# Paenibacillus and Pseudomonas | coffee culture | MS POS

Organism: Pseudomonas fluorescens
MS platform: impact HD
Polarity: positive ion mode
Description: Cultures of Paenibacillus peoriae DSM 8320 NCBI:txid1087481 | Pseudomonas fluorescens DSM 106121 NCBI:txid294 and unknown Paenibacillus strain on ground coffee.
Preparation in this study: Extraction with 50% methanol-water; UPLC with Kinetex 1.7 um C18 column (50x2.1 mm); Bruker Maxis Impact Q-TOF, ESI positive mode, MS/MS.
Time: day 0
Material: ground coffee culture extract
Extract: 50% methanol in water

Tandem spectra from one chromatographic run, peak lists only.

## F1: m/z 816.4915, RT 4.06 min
[86.049,157], [136.040,999], [137.042,98], [157.101,56], [185.100,107], [211.122,52], [229.132,57], [235.086,127], [245.165,136], [310.199,69], [315.154,57], [316.208,81], [338.194,364], [339.200,126], [348.180,118], [450.253,94], [473.271,391], [474.273,64], [479.279,59], [501.266,838], [502.269,225], [572.306,727], [573.312,264], [685.390,109], [686.398,80], [813.396,69], [813.441,68], [814.394,82]

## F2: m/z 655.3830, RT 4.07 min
[70.014,195], [86.049,97], [120.041,72], [136.040,54], [140.108,51], [183.120,625], [184.072,52], [184.124,85], [208.121,47], [211.119,168], [212.122,51], [228.148,576], [229.131,203], [253.135,54], [281.132,999], [282.137,211], [283.142,45], [315.154,51], [400.217,58], [428.210,273], [429.207,75], [525.268,104], [652.243,70], [652.283,66], [652.360,134], [653.255,111], [653.337,123], [653.369,116]

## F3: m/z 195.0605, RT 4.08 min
[83.013,45], [110.030,217], [123.004,115], [138.030,999], [139.034,67], [195.061,299]

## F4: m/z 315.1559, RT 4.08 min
[103.011,58], [105.027,49], [137.035,44], [138.043,225], [139.046,30], [151.052,66], [152.062,42], [167.087,999], [168.091,78], [243.164,33], [271.163,98], [315.156,124]

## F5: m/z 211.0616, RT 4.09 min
[115.016,49], [124.023,33], [139.019,37], [139.051,129], [140.015,44], [153.069,45], [166.035,66], [167.029,203], [168.038,76], [169.045,999], [170.047,101], [185.042,42], [192.039,95], [193.049,940], [194.054,108], [209.139,45], [211.061,767]

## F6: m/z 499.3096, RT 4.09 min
[80.985,110], [86.050,999], [120.041,335], [140.107,90], [142.124,215], [151.044,96], [156.070,192], [157.101,168], [180.074,212], [183.085,80], [185.101,100], [188.042,103], [195.060,243], [209.106,108], [226.125,140], [227.115,82], [245.165,303], [253.131,84], [255.114,329], [325.162,105], [376.131,78], [384.115,79], [417.179,84], [453.177,94], [496.223,114], [496.287,140], [497.239,194], [499.313,139]

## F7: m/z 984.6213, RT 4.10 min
[86.049,39], [152.074,27], [180.073,22], [211.118,24], [293.174,28], [310.198,20], [320.150,25], [390.230,44], [393.241,38], [442.286,20], [475.287,20], [489.302,80], [570.326,51], [571.330,20], [572.344,144], [573.348,42], [669.408,21], [671.416,71], [672.415,25], [742.456,63], [743.452,23], [855.545,22], [981.465,27], [981.521,28], [981.598,29], [982.478,40], [982.578,30], [984.621,999]

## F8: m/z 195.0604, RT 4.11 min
[83.013,57], [108.998,33], [110.030,215], [123.004,117], [138.030,999], [139.033,71], [195.061,329]

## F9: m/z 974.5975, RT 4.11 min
[86.050,6], [211.118,5], [225.099,8], [338.194,11], [339.197,11], [437.267,10], [438.273,9], [520.309,7], [521.312,13], [539.321,7], [619.385,7], [620.385,22], [621.386,5], [637.390,5], [638.398,8], [708.435,7], [709.439,17], [710.436,8], [822.518,6], [861.511,19], [862.518,10], [971.375,5], [971.432,7], [971.514,9], [971.553,11], [972.563,14], [974.598,999]

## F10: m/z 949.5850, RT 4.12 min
[225.100,44], [263.156,43], [291.153,21], [293.171,32], [310.197,24], [320.146,41], [338.195,87], [393.242,19], [406.261,83], [437.268,104], [519.351,131], [520.310,92], [520.354,39], [538.321,68], [602.430,26], [619.382,117], [620.386,26], [630.422,51], [631.427,37], [632.440,50], [633.443,21], [637.394,46], [708.434,102], [709.440,26], [821.519,20], [947.545,19], [947.596,24], [949.585,999]

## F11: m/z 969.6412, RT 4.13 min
[163.007,145], [211.117,106], [225.100,305], [272.144,125], [310.199,133], [338.194,518], [339.203,136], [393.241,118], [411.253,130], [437.269,565], [438.273,128], [520.309,507], [521.304,178], [538.317,454], [539.324,192], [581.366,135], [619.383,999], [620.387,309], [637.392,309], [638.394,137], [708.436,986], [709.434,477], [821.521,344], [822.530,157], [861.514,137], [966.491,134], [967.502,153], [969.635,347]

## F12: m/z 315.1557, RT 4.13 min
[103.011,65], [105.029,90], [107.006,93], [117.029,69], [120.042,84], [121.032,63], [125.068,58], [137.028,56], [138.044,182], [143.048,64], [149.025,133], [151.049,81], [160.043,84], [164.044,63], [167.087,999], [168.090,124], [176.961,57], [184.048,102], [202.061,58], [228.079,59], [229.096,55], [270.094,66], [271.122,55], [271.162,115], [286.131,54], [313.118,81], [313.147,84], [315.155,143]

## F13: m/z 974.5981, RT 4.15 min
[136.040,28], [163.009,16], [185.101,16], [229.133,38], [245.098,17], [251.121,27], [284.146,14], [310.199,17], [437.270,16], [463.290,16], [467.318,16], [521.304,20], [527.283,36], [528.284,26], [546.329,23], [645.400,21], [663.415,18], [678.351,51], [679.347,21], [734.446,46], [735.456,21], [861.513,19], [971.475,40], [971.563,40], [972.391,22], [972.454,36], [972.557,46], [974.599,999]

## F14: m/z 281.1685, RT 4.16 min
[84.034,76], [137.033,101], [138.043,48], [151.053,95], [152.060,109], [164.063,32], [166.080,48], [166.126,38], [167.087,647], [168.035,32], [168.090,78], [188.044,33], [193.103,35], [194.115,129], [197.064,32], [207.162,49], [208.068,31], [209.140,765], [210.074,33], [210.145,150], [222.067,35], [223.087,38], [235.158,154], [254.098,46], [266.147,95], [267.143,35], [279.098,61], [281.169,999]

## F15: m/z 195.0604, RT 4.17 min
[83.013,52], [108.998,33], [110.030,201], [123.004,112], [138.030,999], [139.033,66], [195.061,298]

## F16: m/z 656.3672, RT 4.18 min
[70.014,119], [183.120,51], [184.079,56], [229.132,999], [230.136,127], [281.132,470], [282.135,93], [428.214,45], [654.298,31]

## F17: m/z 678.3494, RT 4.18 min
[86.050,45], [120.043,40], [180.111,25], [188.042,27], [191.045,22], [195.061,33], [207.087,48], [211.119,20], [217.107,25], [228.145,19], [229.131,77], [282.164,27], [382.165,47], [422.200,38], [450.192,20], [495.251,65], [565.263,252], [566.264,99], [567.275,19], [632.345,22], [675.240,28], [675.317,39], [675.379,45], [676.268,40], [676.304,34], [676.357,47], [676.469,22], [678.350,999]

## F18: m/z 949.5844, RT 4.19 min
[86.049,29], [136.038,28], [225.101,62], [229.130,31], [263.155,41], [293.169,33], [310.198,34], [320.145,46], [338.194,116], [406.262,69], [437.268,148], [438.274,32], [519.351,118], [520.313,91], [538.321,96], [619.377,198], [620.383,36], [630.424,85], [632.440,49], [637.393,50], [708.431,132], [709.429,40], [821.518,45], [946.470,31], [946.550,38], [947.442,29], [947.529,80], [949.585,999]

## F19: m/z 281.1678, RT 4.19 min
[80.986,73], [95.004,78], [136.078,76], [138.041,90], [152.058,132], [160.046,91], [166.131,69], [167.087,453], [168.090,79], [172.044,82], [184.048,130], [194.115,173], [195.067,78], [209.140,999], [210.145,94], [212.046,145], [222.061,75], [235.158,100], [236.079,77], [237.173,75], [238.064,88], [239.067,97], [239.106,75], [252.084,85], [266.088,72], [279.102,121], [279.191,96], [281.169,716]

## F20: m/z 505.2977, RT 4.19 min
[86.049,136], [96.001,48], [120.042,41], [132.042,50], [136.039,56], [150.057,477], [178.057,337], [180.121,117], [195.060,234], [208.120,157], [219.126,100], [236.118,648], [237.120,53], [247.126,64], [263.155,63], [264.113,148], [275.120,79], [291.158,52], [299.179,84], [321.215,67], [349.212,999], [350.214,115], [377.213,80], [395.218,118], [503.197,45], [503.237,51], [503.282,60], [505.294,68]

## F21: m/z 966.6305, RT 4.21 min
[86.050,156], [211.118,209], [239.118,230], [282.200,128], [310.196,485], [352.211,536], [393.241,608], [411.252,368], [437.274,128], [451.284,575], [452.288,173], [492.313,204], [534.327,479], [535.328,172], [552.334,340], [581.363,517], [582.372,153], [633.398,999], [634.402,319], [651.407,314], [694.456,157], [722.451,769], [723.454,321], [825.549,193], [835.537,212], [963.598,620], [964.537,145], [964.607,429]

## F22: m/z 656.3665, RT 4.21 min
[70.015,94], [86.051,31], [120.042,36], [183.121,64], [217.109,36], [229.132,999], [230.135,122], [245.105,33], [253.133,33], [281.133,420], [282.133,51], [305.171,32], [428.210,45], [653.296,39], [654.272,47], [654.318,40], [656.361,35]

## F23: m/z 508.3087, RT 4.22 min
[86.049,71], [120.042,92], [150.058,267], [158.084,94], [159.058,63], [178.057,238], [180.119,80], [195.060,507], [196.067,60], [208.119,92], [210.098,67], [219.127,74], [236.118,603], [237.121,84], [247.126,78], [264.117,140], [297.144,52], [299.178,68], [321.216,74], [349.211,999], [350.214,242], [377.202,64], [395.219,68], [505.288,63], [506.173,52], [506.220,64], [506.271,73], [508.309,451]

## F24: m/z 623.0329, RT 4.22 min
[86.049,61], [195.060,71], [287.929,40], [289.925,53], [290.908,39], [329.945,39], [331.941,86], [351.949,56], [353.942,41], [393.961,172], [413.971,86], [415.964,122], [455.980,114], [457.979,57], [475.987,152], [477.984,296], [540.004,760], [541.004,82], [558.015,225], [620.238,38], [620.399,48], [621.258,49], [621.304,54], [623.033,999]

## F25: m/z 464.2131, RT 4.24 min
[136.040,98], [165.022,41], [182.053,53], [187.058,999], [188.061,108], [190.060,32], [193.107,233], [194.109,32], [221.104,208], [246.125,52], [255.128,150], [256.130,40], [351.213,51], [439.216,44], [462.189,47], [462.253,39], [462.285,37], [464.213,377]

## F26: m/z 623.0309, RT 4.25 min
[86.050,52], [195.059,60], [211.119,39], [281.132,450], [282.134,62], [287.929,36], [331.941,81], [351.948,41], [353.944,39], [393.960,130], [394.226,115], [413.969,93], [415.965,79], [455.982,100], [475.988,157], [477.985,281], [540.003,737], [541.004,89], [558.017,267], [559.020,34], [620.271,45], [620.343,39], [620.401,117], [621.248,45], [621.397,48], [623.033,999]

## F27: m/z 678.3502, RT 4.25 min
[80.985,46], [86.049,104], [120.042,85], [136.041,47], [159.057,46], [180.073,45], [182.087,42], [183.121,65], [195.058,77], [199.155,41], [205.071,37], [210.092,48], [228.147,45], [229.133,188], [277.136,43], [305.131,43], [307.151,53], [382.159,43], [495.255,61], [565.268,247], [566.269,61], [675.258,62], [675.336,88], [676.215,37], [676.285,79], [676.327,82], [676.380,108], [678.350,999]

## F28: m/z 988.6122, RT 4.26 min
[86.047,39], [120.040,46], [136.038,37], [163.004,34], [211.121,40], [245.166,34], [320.148,68], [327.180,44], [368.243,40], [377.169,39], [393.240,33], [440.267,92], [481.334,64], [489.302,32], [553.359,70], [554.361,46], [594.425,34], [646.379,83], [666.453,35], [667.446,43], [672.417,33], [984.545,32], [984.618,152], [985.474,47], [985.619,248], [986.419,39], [986.611,241], [988.615,999]

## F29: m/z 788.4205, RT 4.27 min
[80.986,10], [86.050,32], [120.041,22], [173.063,17], [177.026,12], [194.087,11], [195.058,20], [207.091,11], [211.118,11], [216.074,11], [229.132,21], [255.124,9], [279.153,13], [282.169,9], [354.226,9], [392.239,15], [399.216,12], [505.332,13], [512.310,9], [717.381,85], [718.383,29], [719.396,19], [785.323,14], [785.400,29], [785.488,10], [786.307,18], [786.384,29], [788.422,999]

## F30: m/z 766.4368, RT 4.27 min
[86.049,773], [120.041,113], [136.038,102], [199.156,147], [227.152,102], [229.132,131], [255.113,387], [282.164,336], [283.166,141], [310.161,201], [340.213,160], [353.204,185], [368.207,999], [369.207,154], [381.200,104], [395.251,92], [399.217,490], [400.216,92], [466.296,107], [481.297,185], [512.305,422], [513.308,140], [518.334,94], [763.240,92], [763.309,90], [763.361,128], [763.410,159], [764.373,228]

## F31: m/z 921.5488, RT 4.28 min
[86.049,35], [120.044,19], [136.040,16], [163.006,17], [183.123,16], [195.061,17], [226.095,21], [229.134,23], [245.165,21], [267.188,33], [320.148,27], [354.227,34], [433.236,17], [468.325,25], [475.253,24], [509.297,26], [520.275,16], [549.331,17], [681.418,16], [774.482,54], [775.482,22], [918.309,20], [918.390,19], [918.501,76], [919.364,19], [919.426,33], [919.509,114], [921.551,999]

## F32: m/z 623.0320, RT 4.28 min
[195.061,52], [281.132,212], [282.136,35], [287.931,37], [289.925,37], [331.938,82], [351.946,60], [393.960,104], [394.225,46], [413.967,107], [415.965,89], [455.980,150], [475.987,149], [477.985,227], [540.003,687], [541.010,76], [558.014,260], [620.399,53], [623.033,999]

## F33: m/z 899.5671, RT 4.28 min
[86.049,239], [136.040,56], [155.047,49], [195.060,54], [216.077,146], [241.132,92], [320.147,409], [321.147,77], [326.233,108], [354.227,999], [355.230,219], [397.180,85], [433.241,66], [467.317,944], [468.220,132], [468.320,212], [469.327,47], [580.406,249], [581.305,127], [581.408,81], [650.328,53], [652.337,47], [896.333,51], [896.425,61], [896.494,65], [897.323,49], [897.403,65], [897.470,72]

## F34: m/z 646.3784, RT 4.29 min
[86.050,158], [120.041,90], [136.038,90], [150.060,65], [182.090,130], [195.059,413], [211.119,68], [235.121,81], [246.126,71], [260.087,65], [268.085,75], [351.119,90], [372.281,82], [435.216,66], [446.206,69], [456.137,69], [487.291,72], [547.309,236], [548.308,80], [610.285,81], [643.202,96], [643.250,153], [643.315,190], [643.372,182], [644.254,146], [644.288,192], [644.337,209], [646.382,999]

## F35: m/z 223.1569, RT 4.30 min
[83.012,46], [110.007,89], [111.014,999], [112.016,31], [122.059,41], [123.021,33], [124.026,59], [135.056,42], [137.037,47], [138.044,149], [148.992,54], [153.069,532], [160.974,76], [180.098,114], [181.065,37], [181.104,153], [182.053,35], [182.111,38], [221.115,38], [223.157,219]

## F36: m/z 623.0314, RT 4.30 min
[86.049,41], [281.133,93], [289.928,45], [331.940,63], [351.945,47], [393.962,120], [413.965,103], [415.964,93], [455.982,156], [457.983,35], [475.988,161], [477.985,244], [540.003,690], [541.008,71], [558.016,249], [621.275,33], [623.034,999]

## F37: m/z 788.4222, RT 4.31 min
[86.049,82], [159.060,55], [163.007,49], [195.059,85], [196.068,73], [201.097,75], [223.081,54], [228.145,58], [277.138,65], [282.161,62], [320.146,57], [341.228,49], [392.207,51], [394.233,58], [396.246,54], [444.167,56], [505.330,50], [543.253,52], [717.388,111], [785.236,80], [785.281,79], [785.355,94], [785.419,112], [786.293,107], [786.351,93], [786.393,131], [786.440,161], [788.421,999]

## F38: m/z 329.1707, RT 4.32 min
[85.017,74], [105.028,120], [127.002,255], [134.061,85], [136.075,110], [137.031,119], [149.028,77], [150.054,93], [151.051,79], [152.060,216], [157.069,102], [165.078,79], [181.104,999], [182.108,264], [198.060,112], [199.087,85], [203.048,97], [212.045,94], [217.061,75], [226.064,71], [228.081,105], [237.106,74], [256.075,103], [272.109,79], [285.177,116], [327.102,116], [327.161,133], [329.173,207]

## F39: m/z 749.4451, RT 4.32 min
[86.048,102], [95.004,56], [163.008,40], [173.064,37], [195.061,46], [211.121,56], [235.121,261], [236.124,54], [239.115,47], [301.141,37], [318.172,37], [324.214,62], [352.212,160], [382.158,35], [435.254,41], [464.267,41], [465.302,112], [506.289,50], [636.359,138], [637.361,39], [746.240,42], [746.322,46], [746.401,83], [746.447,62], [747.297,62], [747.381,81], [747.458,138], [749.445,999]

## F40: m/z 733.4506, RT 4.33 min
[86.049,27], [120.042,33], [151.045,23], [163.008,16], [192.111,23], [195.061,34], [201.098,16], [211.120,22], [217.107,15], [229.136,30], [281.167,23], [335.204,21], [398.258,17], [449.162,15], [469.294,25], [507.279,27], [574.356,21], [620.361,138], [621.362,39], [622.380,31], [730.310,16], [730.385,35], [730.485,59], [731.279,15], [731.339,34], [731.403,28], [731.494,44], [733.452,999]

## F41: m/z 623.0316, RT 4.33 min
[184.081,37], [195.061,51], [251.157,125], [281.132,68], [289.928,40], [331.941,78], [351.946,45], [393.961,137], [413.968,91], [415.963,75], [455.981,98], [457.979,49], [475.988,128], [477.985,278], [478.981,37], [540.004,710], [541.008,116], [558.015,306], [620.250,35], [621.245,37], [621.289,43], [623.034,999]

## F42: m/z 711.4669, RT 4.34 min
[86.049,78], [120.042,67], [171.085,76], [183.083,142], [186.120,140], [195.062,65], [201.097,69], [245.165,97], [254.128,90], [272.140,64], [277.138,100], [297.163,999], [298.171,102], [299.180,111], [335.205,85], [368.243,292], [396.240,451], [397.244,171], [398.254,106], [467.279,327], [468.286,163], [469.299,97], [600.335,126], [708.298,87], [708.353,65], [708.398,120], [709.312,83], [709.380,120]

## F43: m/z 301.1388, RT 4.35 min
[91.008,34], [95.005,63], [118.026,140], [119.043,40], [131.051,33], [145.064,45], [151.040,36], [157.066,37], [162.023,32], [176.045,31], [187.058,999], [188.062,147], [195.060,34], [212.081,37], [213.079,35], [244.115,30], [254.093,45], [256.079,32], [256.111,50], [257.111,32], [284.113,34], [285.077,30], [299.125,53], [299.178,34], [301.140,209]

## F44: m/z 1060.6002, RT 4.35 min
[749.446,999], [750.449,402], [751.454,73], [1060.601,140]

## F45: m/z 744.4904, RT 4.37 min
[72.030,87], [86.049,38], [157.100,70], [185.100,95], [245.164,77], [295.148,147], [313.160,360], [314.163,54], [316.210,36], [366.228,41], [384.239,122], [394.224,541], [395.227,126], [412.236,947], [413.241,212], [414.244,37], [461.308,40], [483.278,999], [484.279,315], [485.279,50], [523.270,68], [590.355,67], [596.365,137], [597.372,61], [636.359,421], [637.359,38], [705.418,58], [721.386,32]

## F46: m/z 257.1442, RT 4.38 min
[79.006,97], [98.931,645], [105.028,881], [106.032,90], [109.000,89], [109.035,128], [116.948,206], [119.042,73], [123.016,229], [124.024,463], [134.960,247], [137.035,308], [138.039,84], [152.970,109], [153.068,999], [154.075,113], [160.044,92], [176.959,121], [187.052,78], [198.058,80], [200.078,94], [212.057,76], [214.062,86], [226.055,84], [228.101,157], [240.085,115], [255.085,142], [257.145,585]

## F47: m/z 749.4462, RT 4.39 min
[86.050,6], [195.060,6], [229.130,6], [235.123,14], [395.226,8], [413.240,8], [437.267,8], [484.278,6], [485.282,8], [487.247,6], [523.271,24], [538.323,8], [590.352,19], [591.352,6], [592.336,8], [618.351,12], [619.357,6], [636.359,159], [637.361,56], [638.359,9], [705.427,16], [731.437,10], [746.333,7], [746.478,14], [747.340,6], [747.396,5], [747.444,7], [749.447,999]

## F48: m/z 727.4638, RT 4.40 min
[72.030,136], [74.010,42], [86.050,74], [136.039,32], [157.101,99], [185.101,132], [225.136,37], [245.165,65], [285.164,56], [295.150,218], [296.156,36], [311.219,33], [313.161,417], [314.164,102], [366.227,72], [384.241,134], [388.211,41], [394.224,601], [395.227,157], [412.236,999], [413.239,248], [414.244,37], [416.210,80], [483.277,820], [484.279,204], [487.252,33], [596.367,70], [597.368,34]

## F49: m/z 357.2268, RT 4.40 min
[80.985,30], [85.017,74], [86.050,999], [87.053,80], [132.065,284], [137.025,43], [138.091,368], [140.104,37], [145.066,64], [162.094,44], [182.049,31], [190.059,45], [198.122,151], [216.051,35], [227.048,36], [230.064,31], [247.132,32], [267.136,32], [270.068,33], [270.093,45], [272.073,31], [285.179,126], [311.077,31], [311.172,31], [331.185,105], [340.142,36], [355.142,48], [355.169,40]

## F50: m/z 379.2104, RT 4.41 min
[120.043,110], [137.022,96], [153.019,69], [153.070,178], [160.044,76], [187.059,70], [189.064,122], [195.060,83], [202.065,117], [210.101,99], [220.108,120], [221.143,106], [240.082,77], [249.138,88], [266.118,563], [267.122,131], [274.175,70], [281.105,78], [292.184,108], [293.185,110], [302.175,149], [304.183,73], [322.134,77], [349.148,87], [376.250,127], [377.147,94], [377.252,318], [379.212,999]

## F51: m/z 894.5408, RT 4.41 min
[86.050,16], [120.041,7], [195.059,7], [245.165,6], [320.147,18], [321.152,8], [327.215,28], [328.215,10], [354.226,12], [408.240,6], [440.308,17], [441.309,25], [442.315,10], [456.244,6], [465.263,6], [467.321,13], [483.277,6], [484.254,6], [535.315,9], [554.402,8], [575.339,18], [576.350,7], [747.468,52], [748.471,26], [891.456,10], [891.518,10], [892.511,13], [894.539,999]
